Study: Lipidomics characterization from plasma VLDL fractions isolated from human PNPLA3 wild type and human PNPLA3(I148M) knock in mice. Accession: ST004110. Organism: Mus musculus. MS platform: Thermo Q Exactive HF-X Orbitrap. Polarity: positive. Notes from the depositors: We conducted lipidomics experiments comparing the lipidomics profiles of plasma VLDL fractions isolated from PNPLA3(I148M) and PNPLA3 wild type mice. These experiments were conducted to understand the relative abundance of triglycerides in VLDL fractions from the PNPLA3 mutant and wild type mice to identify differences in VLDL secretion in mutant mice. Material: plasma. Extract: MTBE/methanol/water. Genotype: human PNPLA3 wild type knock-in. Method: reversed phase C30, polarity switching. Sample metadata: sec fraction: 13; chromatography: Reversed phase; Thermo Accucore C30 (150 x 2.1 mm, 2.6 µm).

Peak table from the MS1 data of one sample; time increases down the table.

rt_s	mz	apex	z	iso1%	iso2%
1075	1052.9473	1.4e5	-	-	-
1075	1011.9172	1.4e5	-	-	-
1075	661.6612	1.3e5	-	-	-
1076	1055.9445	3.7e5	1	96	-
1076	744.5932	1.7e5	-	-	-
1076	224.9436	1.3e5	-	-	-
1076	562.5757	1.2e5	-	-	-
1076	430.3641	1.1e5	-	-	-
1077	425.2872	2.1e5	-	-	-
1077	261.2423	1.2e5	-	-	-
1077	341.1570	1.2e5	-	-	-
1077	210.0850	1.1e5	-	-	-
1077	353.1933	1.0e5	-	-	-
1078	207.1492	1.6e5	-	-	-
1078	272.1855	1.1e5	-	-	-
1078	250.1297	1.0e5	-	-	-
1079	220.9346	1.3e5	-	-	-
1079	261.1960	1.2e5	-	-	-
1079	320.2557	1.2e5	-	-	-
1079	723.5153	1.1e5	-	-	-
1080	309.1671	1.1e5	-	-	-
1080	987.8466	1.1e5	-	-	-
1081	748.5220	1.3e5	-	-	-
1082	241.2022	3.3e5	-	-	-
1082	534.5442	2.0e5	-	-	-
1082	689.6434	1.4e5	-	-	-
1082	419.3146	1.2e5	-	-	-
1082	240.1806	1.2e5	-	-	-
1082	430.3642	1.2e5	-	-	-
1082	354.2850	1.0e5	-	-	-
1082	279.1814	1.8e5	-	-	-
1082	274.2014	1.5e5	-	-	-
1082	679.6355	1.5e5	-	-	-
1082	216.1594	1.2e5	-	-	-
1083	373.1832	1.2e5	-	-	-
1084	278.1600	1.4e5	-	-	-
1085	281.2335	1.3e5	-	-	-
1086	503.4938	1.6e5	-	-	-
1086	747.5237	1.4e5	-	-	-
1086	277.2020	1.3e5	-	-	-
